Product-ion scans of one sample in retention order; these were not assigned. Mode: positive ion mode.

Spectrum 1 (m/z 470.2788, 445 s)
#	质荷比	相对强度
1	470.2798	1.000
2	84.0818	0.923
3	386.1269	0.357
4	152.0622	0.268
5	208.0686	0.268
6	238.0845	0.268
7	256.0924	0.268
8	274.0979	0.268
9	81.0389	0.179
10	112.0504	0.179
11	179.0537	0.179
12	226.0768	0.179
13	243.0543	0.179
14	268.0473	0.179
15	269.0675	0.179
16	291.0775	0.179
17	311.0732	0.179
18	434.1404	0.179

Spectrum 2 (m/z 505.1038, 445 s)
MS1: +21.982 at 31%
#	质荷比	相对强度
1	152.0587	1.000
2	84.0818	0.133
3	136.0704	0.133
4	137.0640	0.133
5	282.8831	0.133
6	311.1872	0.133
7	364.0875	0.133
8	470.2707	0.133
9	115.8926	0.066
10	124.8416	0.066
11	126.9720	0.066
12	151.8526	0.066
13	170.0583	0.066
14	186.0179	0.066
15	212.7675	0.066
16	213.1305	0.066
17	243.0368	0.066
18	245.1380	0.066

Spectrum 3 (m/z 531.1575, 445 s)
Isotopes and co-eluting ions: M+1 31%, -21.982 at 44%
#	质荷比	相对强度
1	184.0794	1.000
2	136.0655	0.108
3	348.0865	0.108
4	86.0976	0.072
5	152.0691	0.072
6	187.1063	0.072
7	274.0537	0.072
8	312.0754	0.072
9	364.0741	0.072
10	513.2050	0.072
11	113.0269	0.036
12	134.0175	0.036
13	157.0643	0.036
14	179.0518	0.036
15	183.1444	0.036
16	206.1170	0.036
17	299.0072	0.036
18	313.0568	0.036

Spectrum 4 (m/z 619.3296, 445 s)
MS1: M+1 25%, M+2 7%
#	质荷比	相对强度
1	619.3360	1.000
2	129.1029	0.050
3	514.2753	0.040
4	84.0818	0.030
5	257.1821	0.030
6	473.2101	0.030
7	491.2262	0.030
8	531.2535	0.030
9	601.3033	0.030
10	184.0813	0.020
11	239.1569	0.020
12	240.1534	0.020
13	328.2202	0.020
14	386.1739	0.020
15	408.2089	0.020
16	75.0715	0.010
17	113.0911	0.010
18	187.0813	0.010

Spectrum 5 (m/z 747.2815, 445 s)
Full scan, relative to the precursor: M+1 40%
#	质荷比	相对强度
1	180.0913	1.000
2	619.3255	0.415
3	444.0528	0.226
4	86.0963	0.090
5	257.1685	0.090
6	514.2753	0.090
7	68.0290	0.045
8	84.0818	0.045
9	91.9889	0.045
10	93.9646	0.045
11	101.0592	0.045
12	106.0919	0.045
13	152.0622	0.045
14	196.0950	0.045
15	200.1064	0.045
16	240.1338	0.045
17	293.2515	0.045
18	305.0472	0.045

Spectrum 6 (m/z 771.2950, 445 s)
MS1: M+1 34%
#	质荷比	相对强度
1	771.2982	1.000
2	180.0913	0.049
3	630.0951	0.033
4	747.4467	0.033
5	768.9153	0.033
6	163.1744	0.016
7	274.7754	0.016
8	298.2350	0.016
9	338.9544	0.016
10	343.1823	0.016
11	354.1935	0.016
12	381.1885	0.016
13	408.0102	0.016
14	447.2480	0.016
15	457.2150	0.016
16	458.9656	0.016
17	490.1241	0.016
18	500.2189	0.016

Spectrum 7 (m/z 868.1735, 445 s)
#	质荷比	相对强度
1	868.1672	1.000
2	771.3177	0.529
3	361.1544	0.481
4	428.0536	0.339
5	259.0833	0.140
6	771.4583	0.093
7	116.0682	0.047
8	117.0727	0.047
9	136.0721	0.047
10	137.0163	0.047
11	192.9022	0.047
12	218.1453	0.047
13	235.2027	0.047
14	290.9648	0.047
15	311.0087	0.047
16	317.1556	0.047
17	400.3562	0.047
18	410.0310	0.047

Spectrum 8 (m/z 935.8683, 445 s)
#	质荷比	相对强度
1	868.1755	1.000
2	72.0820	0.667
3	86.1028	0.667
4	361.1384	0.667
5	439.3035	0.667
6	609.4812	0.667
7	769.9835	0.667
8	839.4595	0.667
9	174.0789	0.333
10	210.8062	0.333
11	216.0022	0.333
12	234.1134	0.333
13	239.1700	0.333
14	261.2822	0.333
15	262.1689	0.333
16	277.2012	0.333
17	306.1577	0.333
18	312.2119	0.333

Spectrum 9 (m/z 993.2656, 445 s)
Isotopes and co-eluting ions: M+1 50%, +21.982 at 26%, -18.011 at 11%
#	质荷比	相对强度
1	993.2601	1.000
2	646.2128	0.209
3	566.1977	0.139
4	815.8885	0.139
5	864.2254	0.139
6	935.8788	0.139
7	136.0786	0.070
8	150.9361	0.070
9	271.8781	0.070
10	272.1933	0.070
11	330.0917	0.070
12	356.3046	0.070
13	368.8332	0.070
14	389.1374	0.070
15	443.7508	0.070
16	544.3649	0.070
17	564.0995	0.070
18	602.2411	0.070

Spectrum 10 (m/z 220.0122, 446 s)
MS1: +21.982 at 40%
#	质荷比	相对强度
1	44.0505	1.000
2	70.0643	0.500
3	131.9867	0.250
4	136.9324	0.250
5	141.1631	0.250
6	145.0821	0.250
7	157.0801	0.250
8	158.9527	0.250
9	178.8581	0.250
10	197.1492	0.250
11	131.1324	0.214
12	134.0094	0.214
13	135.9950	0.214
14	136.1130	0.214
15	138.0117	0.214
16	139.9584	0.214
17	143.0579	0.214
18	146.0809	0.214

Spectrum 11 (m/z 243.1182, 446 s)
#	质荷比	相对强度
1	135.0820	1.000
2	84.0856	0.667
3	85.0783	0.667
4	88.0384	0.667
5	110.0717	0.667
6	140.0183	0.667
7	43.0563	0.333
8	44.0421	0.333
9	68.0545	0.333
10	69.0318	0.333
11	71.0631	0.333
12	74.0098	0.333
13	74.9181	0.333
14	81.0655	0.333
15	82.0542	0.333
16	98.9818	0.333
17	100.9758	0.333
18	108.0858	0.333

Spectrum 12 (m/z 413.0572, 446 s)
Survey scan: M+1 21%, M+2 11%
#	质荷比	相对强度
1	97.0312	1.000
2	123.0594	0.347
3	129.0230	0.069
4	131.0535	0.069
5	136.0638	0.069
6	175.0165	0.069
7	183.1120	0.069
8	184.0527	0.069
9	216.0993	0.069
10	217.0921	0.069
11	239.1286	0.069
12	244.0302	0.069
13	244.7465	0.069
14	248.0466	0.069
15	258.1317	0.069
16	263.1459	0.069
17	282.6868	0.069
18	291.0678	0.069

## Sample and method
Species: Homo sapiens
MS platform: ABI Sciex 6600 TripleTOF
Genotype: wild type
Strain: MCF-7
Material: breast cancer cells
Sample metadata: chromatography: Reversed phase; ACQUITY UPLC BEH Amide (100 x 2.1mm,1.7um)
Title: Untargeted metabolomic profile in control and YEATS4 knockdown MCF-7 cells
